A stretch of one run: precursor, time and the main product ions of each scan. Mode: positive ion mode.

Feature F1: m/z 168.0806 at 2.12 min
97.988 9
109.022 9
109.061 10
116.930 8
117.089 52
122.032 8
123.042 13
123.078 8
124.073 9
125.982 12
131.104 19
132.107 7
141.091 14
143.102 17
149.115 100
150.120 28
151.072 7
166.133 8

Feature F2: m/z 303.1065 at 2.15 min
94.038 7
122.035 16
137.058 100
138.061 11
273.110 5

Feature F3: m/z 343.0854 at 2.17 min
105.032 41
106.037 5
110.035 5
114.986 5
123.040 5
125.056 8
146.965 5
163.074 100
164.076 14
167.077 5
171.101 5
181.047 16
185.079 10
194.113 5
205.043 6
264.074 5
326.094 5
341.278 6

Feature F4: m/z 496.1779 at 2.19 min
105.032 5
110.034 6
125.058 10
127.037 6
139.039 6
153.052 18
154.059 13
170.058 13
185.079 100
186.081 19
205.046 5
281.094 13
282.100 5
299.108 5
311.112 17
312.115 6
317.122 5
347.129 14

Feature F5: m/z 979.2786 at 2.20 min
169.049 6
170.055 5
185.083 5
209.051 5
214.957 5
277.079 6
281.088 6
317.076 11
347.128 6
369.107 5
498.133 9
499.148 5
501.156 100
502.158 15
520.631 5
697.239 5
738.237 6
810.919 6

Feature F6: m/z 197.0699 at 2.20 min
105.031 9
108.019 7
123.041 6
123.076 5
125.059 28
126.059 5
135.079 6
149.057 5
151.037 100
151.075 11
152.039 8
153.086 5
163.073 7
179.068 58
180.067 12
181.086 15
195.096 6

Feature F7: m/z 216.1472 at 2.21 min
105.032 23
106.069 8
125.053 9
129.051 8
130.119 15
150.062 10
158.051 8
169.080 9
175.034 10
181.082 14
196.103 13
198.149 100
199.094 15
199.146 11
200.094 10
204.045 9
205.021 9
208.047 10

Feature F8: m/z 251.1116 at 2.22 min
126.054 39
145.055 42
153.094 38
160.050 55
161.057 34
163.075 38
175.102 41
209.109 34
221.107 42
223.104 34
225.017 34
228.998 34
229.029 38
229.071 38
233.064 45
233.990 36
244.077 39
249.109 100

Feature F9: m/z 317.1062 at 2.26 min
105.032 34
106.036 18
123.044 32
149.058 100
167.069 19
177.047 17
182.057 15
185.078 26
194.056 52
195.063 16
197.079 70
209.079 78
227.090 58
235.092 26
251.088 25
263.089 46
274.076 19
281.098 34

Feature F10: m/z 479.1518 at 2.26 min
152.043 18
178.061 34
185.080 41
194.054 19
197.080 37
209.079 77
210.077 20
220.069 18
227.090 70
228.094 28
251.090 32
263.093 25
281.099 100
293.096 22
299.110 25
311.113 30
312.115 19
317.114 26

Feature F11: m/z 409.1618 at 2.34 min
134.045 79
137.057 75
161.085 93
179.065 86
183.027 79
193.958 86
221.083 79
227.055 79
233.075 86
239.085 96
277.135 82
283.078 79
317.060 89
323.203 96
328.144 100
331.118 82
336.086 82
369.074 79

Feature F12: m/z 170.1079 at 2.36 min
112.074 4
124.111 5
134.094 6
152.105 100
153.106 11

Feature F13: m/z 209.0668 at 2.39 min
95.084 90
105.069 37
107.085 63
119.082 62
121.058 40
123.047 44
123.076 63
127.076 41
133.099 43
147.045 40
149.055 87
149.095 100
162.131 63
167.057 41
177.057 48
189.125 59
207.093 83
207.132 51

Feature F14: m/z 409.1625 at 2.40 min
98.982 22
106.025 45
116.057 20
124.039 53
165.062 23
175.065 25
177.097 25
191.111 20
221.077 38
250.071 100
251.080 24
268.079 33
272.065 22
277.092 23
291.122 24
307.131 24
321.105 21
406.183 25

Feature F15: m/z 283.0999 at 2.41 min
114.044 15
123.082 19
144.004 16
146.032 17
168.109 16
189.085 20
193.045 17
193.083 19
195.084 17
209.111 21
215.079 17
225.116 15
241.014 17
245.069 20
265.137 42
265.250 20
266.150 20
281.135 100

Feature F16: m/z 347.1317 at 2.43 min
147.041 16
165.067 24
167.069 24
175.072 46
181.083 27
211.073 100
212.076 24
225.091 25
251.103 45
253.083 33
269.114 27
275.107 22
293.114 21
301.106 23
303.121 27
311.126 56
312.132 22
329.138 18

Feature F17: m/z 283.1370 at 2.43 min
109.065 26
127.130 31
131.021 33
161.094 39
165.092 45
193.106 28
195.100 27
209.109 41
214.089 32
238.107 28
247.237 28
248.066 28
251.126 27
265.140 95
266.143 43
267.074 27
281.133 100
281.178 28

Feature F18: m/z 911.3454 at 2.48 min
128.053 7
138.096 6
181.044 7
193.084 7
199.114 6
215.062 9
223.080 7
235.001 6
249.044 7
265.143 17
348.088 8
371.083 8
445.209 9
467.189 100
468.192 43
469.193 11
802.163 8
909.262 7

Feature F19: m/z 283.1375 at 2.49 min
91.038 13
103.075 13
105.030 11
126.096 13
143.086 13
168.091 11
181.157 11
183.070 11
191.067 13
203.027 11
207.047 11
209.085 11
214.066 12
240.099 11
240.163 16
251.088 14
265.139 47
281.134 100

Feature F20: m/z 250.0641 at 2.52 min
98.973 85
107.047 59
108.094 45
135.046 41
143.003 41
167.029 47
184.057 41
184.145 40
193.062 79
203.036 100
209.060 41
211.080 43
219.017 67
222.066 45
233.048 40
235.241 40
237.019 64
241.070 41

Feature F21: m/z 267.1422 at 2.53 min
95.089 56
119.046 66
121.061 100
129.069 51
134.061 54
145.050 88
147.079 54
159.073 51
161.045 59
165.087 59
177.054 63
193.142 71
215.178 51
225.026 61
229.074 51
249.152 59
251.081 51
251.154 56

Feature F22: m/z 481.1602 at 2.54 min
107.049 15
137.058 100
161.057 11
194.073 12
222.066 10
225.112 14
277.087 11
281.141 9
283.093 13
285.108 16
297.108 21
298.114 14
309.104 10
315.120 82
316.119 26
327.118 14
337.099 9
451.166 14

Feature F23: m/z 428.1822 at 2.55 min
95.048 18
98.982 16
104.106 45
124.999 42
126.000 16
151.018 16
157.086 15
166.120 16
184.071 100
265.134 14
267.119 18
273.109 16
300.157 17
341.105 16
343.109 14
354.654 15
375.207 17
410.196 50

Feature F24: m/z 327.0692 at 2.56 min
123.043 51
147.043 47
175.038 100
176.041 36
177.053 30
183.135 17
205.046 20
217.051 53
226.176 25
228.061 25
261.100 21
263.073 18
285.278 23
299.082 22
303.285 18
309.078 25
310.079 22
325.162 54

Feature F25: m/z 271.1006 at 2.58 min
115.050 100
138.985 47
152.056 49
165.069 80
167.064 51
175.073 56
190.131 53
195.098 87
203.027 51
211.078 51
216.964 53
221.116 80
232.081 56
235.095 49
251.081 49
253.136 53
254.147 49
269.165 80

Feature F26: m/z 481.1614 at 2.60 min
137.058 100
138.061 17
181.048 24
194.075 14
197.057 10
255.098 13
265.082 21
267.090 13
267.145 10
283.104 18
297.110 28
307.150 10
310.131 15
315.121 62
316.126 16
323.082 10
343.108 10
392.119 10

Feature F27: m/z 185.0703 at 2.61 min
95.011 8
95.047 9
95.083 9
97.966 9
112.011 9
121.101 8
123.003 8
123.041 27
124.053 9
125.057 31
153.053 100
154.061 37
155.032 11
155.066 31
165.043 9
167.106 9
170.055 97
183.097 11

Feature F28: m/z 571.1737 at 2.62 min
153.054 11
155.077 8
167.067 10
171.065 17
181.047 100
182.049 37
199.060 19
223.095 10
241.070 11
283.072 17
319.109 17
337.109 16
343.101 40
365.130 16
366.141 10
388.148 8
535.177 11
569.186 17

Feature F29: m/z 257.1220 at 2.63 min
100.047 59
105.036 83
111.074 46
117.048 48
125.093 52
128.073 48
131.081 83
143.077 46
158.019 52
163.077 98
167.067 48
182.057 52
195.101 100
207.136 52
223.092 63
227.068 50
251.100 52
255.117 54

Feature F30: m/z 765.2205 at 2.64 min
173.057 64
202.971 41
217.079 62
234.111 46
265.110 46
266.106 100
272.104 41
401.149 79
402.153 66
425.122 61
440.146 38
490.178 43
572.209 38
592.652 38
596.220 43
603.203 43
625.261 39
676.749 38

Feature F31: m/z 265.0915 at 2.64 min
115.053 25
116.059 19
117.038 21
129.063 28
132.057 21
173.056 28
174.091 18
185.130 25
190.056 26
203.070 29
205.083 70
207.096 100
208.099 49
217.081 23
219.099 27
224.023 20
228.061 21
249.111 73

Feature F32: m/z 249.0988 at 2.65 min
91.054 24
115.052 89
116.061 32
117.069 23
128.060 73
129.067 27
141.069 100
143.049 27
144.056 38
157.062 40
159.081 29
161.094 34
187.074 81
189.089 75
204.075 56
219.099 44
221.115 43
231.098 52

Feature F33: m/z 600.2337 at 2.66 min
129.066 4
159.078 9
187.074 8
189.088 5
199.071 6
203.068 5
204.076 4
221.112 5
231.100 6
249.110 100
250.113 18
251.123 9
267.121 46
268.122 6

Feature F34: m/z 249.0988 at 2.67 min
115.051 100
116.061 63
127.052 24
128.060 54
129.066 52
131.083 34
141.067 59
159.078 69
187.072 58
189.087 64
190.091 24
191.103 25
199.074 32
204.078 64
205.081 24
219.099 61
221.109 23
231.098 31

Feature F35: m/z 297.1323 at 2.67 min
105.031 14
115.054 11
131.047 17
132.054 14
155.056 10
165.065 11
183.079 12
199.074 11
211.073 69
212.074 10
225.088 40
237.088 39
253.085 12
258.078 16
259.106 11
267.087 25
279.136 100
295.149 12

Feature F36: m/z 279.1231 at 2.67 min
96.051 15
107.048 37
115.053 25
116.062 22
181.061 16
186.058 17
195.097 22
197.125 15
199.071 21
211.073 100
212.078 50
215.088 16
225.089 57
226.097 24
237.090 38
259.082 17
267.080 29
277.110 19

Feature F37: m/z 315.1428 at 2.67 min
105.031 31
115.053 9
128.060 7
129.069 6
131.050 8
146.069 6
149.057 58
150.061 9
152.062 6
211.073 36
212.076 12
225.089 16
237.090 17
241.079 9
253.118 7
279.136 100
280.137 13
297.147 12

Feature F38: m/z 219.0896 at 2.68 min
115.053 26
116.060 14
128.060 34
129.068 23
131.046 31
131.083 16
137.059 13
141.070 14
157.065 27
158.070 19
159.077 18
169.066 13
174.066 15
175.072 15
189.090 100
201.088 45
202.090 22
217.100 13

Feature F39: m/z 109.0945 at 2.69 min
100.952 45
107.085 100

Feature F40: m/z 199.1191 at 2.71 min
95.048 39
107.083 100
111.078 47
117.934 49
119.044 39
119.086 37
121.097 41
123.045 43
123.078 41
127.109 37
135.944 37
136.092 43
139.070 39
157.013 39
158.059 57
179.055 51
179.084 41
197.108 55

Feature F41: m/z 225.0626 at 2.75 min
91.053 6
105.032 4
111.078 4
119.049 9
121.026 4
123.078 11
147.042 7
149.024 6
151.110 5
175.036 31
176.041 5
179.069 5
181.081 4
192.042 7
193.042 5
207.063 100
208.066 13
209.152 13

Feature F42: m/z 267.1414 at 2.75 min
99.004 17
117.001 15
123.079 18
129.053 18
141.089 19
145.055 15
145.094 15
153.067 16
168.104 16
175.039 15
182.060 16
183.097 15
208.044 16
233.236 16
249.110 37
253.105 16
265.101 100
265.139 99

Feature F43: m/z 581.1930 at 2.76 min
167.068 9
173.095 7
183.062 14
219.097 8
231.102 8
233.114 87
234.118 13
267.156 41
337.100 53
338.106 9
371.145 9
401.156 90
402.160 18
403.172 100
404.175 24
417.149 13
419.168 24
420.171 14

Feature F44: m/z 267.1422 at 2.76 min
121.029 12
139.058 12
149.098 10
155.111 12
161.012 11
163.049 11
165.056 10
177.783 11
181.090 11
193.020 12
195.133 12
236.035 13
247.043 11
248.163 11
249.106 13
251.126 18
265.101 70
265.139 100

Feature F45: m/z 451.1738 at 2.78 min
101.036 11
155.070 25
165.076 11
167.069 15
194.088 11
211.078 11
224.070 12
235.080 11
251.126 11
316.126 14
328.079 11
329.134 21
346.138 24
347.146 100
348.147 29
355.111 12
421.179 34
422.182 12

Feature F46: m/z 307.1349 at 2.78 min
107.080 45
138.068 41
149.058 48
151.035 45
155.104 48
165.130 45
166.082 38
170.991 39
176.156 41
176.980 43
215.098 50
217.149 41
261.081 52
264.083 45
289.138 100
291.160 41
291.198 43
305.098 48

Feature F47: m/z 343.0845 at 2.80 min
105.033 8
163.073 21
181.048 100
182.051 10
199.057 11
325.090 15

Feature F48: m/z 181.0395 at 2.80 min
95.011 26
95.087 24
101.052 23
106.069 30
108.018 66
110.036 43
119.086 48
120.016 27
121.103 26
123.052 23
125.059 34
136.048 23
137.018 26
137.097 47
138.035 49
153.053 100
171.062 96
172.062 27

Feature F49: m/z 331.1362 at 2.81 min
105.031 35
122.033 11
128.986 9
137.057 11
149.057 100
150.064 12
151.041 9
151.107 23
152.057 12
181.050 10
196.082 11
227.105 10
281.171 12
285.113 18
287.128 37
288.134 15
289.138 10
299.083 15

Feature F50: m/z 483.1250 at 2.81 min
140.045 4
153.053 10
171.064 10
181.047 100
182.050 16
207.062 6
231.062 13
249.073 7
283.078 5
283.150 6
325.087 10
343.098 13
481.251 4

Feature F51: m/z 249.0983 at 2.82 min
103.052 32
115.055 62
116.058 35
128.063 40
141.067 33
144.055 34
145.063 36
155.064 32
157.064 42
159.082 49
171.044 40
187.074 100
188.077 33
189.088 51
204.080 49
212.132 33
216.075 50
231.100 90

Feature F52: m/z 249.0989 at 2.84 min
115.052 48
116.060 43
117.063 54
128.058 73
129.068 53
141.067 68
145.070 40
159.077 74
161.060 46
173.053 58
187.073 72
189.090 100
199.075 57
221.117 41
231.098 65
233.080 56
233.157 56
234.085 48

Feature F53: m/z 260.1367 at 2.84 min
99.045 17
106.036 22
119.034 24
142.042 15
160.060 100
161.064 19
171.098 24
172.061 24
173.067 21
188.056 51
189.062 26
197.068 18
198.074 19
207.138 34
226.060 15
227.124 31
245.134 47
249.135 15

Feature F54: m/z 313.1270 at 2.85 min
97.104 6
105.031 19
106.034 7
109.065 6
109.098 10
116.057 6
123.078 6
133.060 26
133.082 6
134.063 6
148.057 6
149.058 100
150.065 9
165.127 6
193.125 7
207.081 6
235.159 7
277.122 11

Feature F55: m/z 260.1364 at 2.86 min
106.036 45
119.031 78
123.076 43
125.090 59
127.109 94
133.048 59
135.080 51
160.060 80
172.060 78
182.057 45
209.063 49
209.152 100
225.148 45
227.125 45
227.164 80
245.137 80
258.194 45
258.252 57

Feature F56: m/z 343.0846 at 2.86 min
105.031 68
106.034 10
123.010 6
127.040 8
138.029 6
140.043 8
155.068 10
163.073 100
164.077 9
167.108 7
177.090 8
181.047 65
182.052 9
195.098 8
235.122 6
238.129 6
325.089 28
326.099 8

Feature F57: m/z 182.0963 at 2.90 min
107.068 10
154.072 4
163.131 100
164.134 6

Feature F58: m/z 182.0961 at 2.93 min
107.069 17
163.131 100
164.134 13

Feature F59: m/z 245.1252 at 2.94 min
97.100 7
107.085 12
125.094 60
126.096 17
135.077 15
141.089 7
153.088 13
171.098 100
172.103 8
189.109 85
190.115 9
191.106 8
201.075 6
205.084 6
219.086 6
227.126 56
228.129 8
237.089 6

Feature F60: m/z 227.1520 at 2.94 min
99.043 19
99.079 17
107.085 11
109.099 54
123.079 30
125.093 22
127.109 24
133.098 10
135.079 11
149.130 15
151.110 58
167.138 15
171.099 14
173.131 16
189.106 11
191.140 34
209.151 100
210.156 23

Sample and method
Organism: Homo sapiens
Mass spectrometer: maXis
Material: skin swab
Study: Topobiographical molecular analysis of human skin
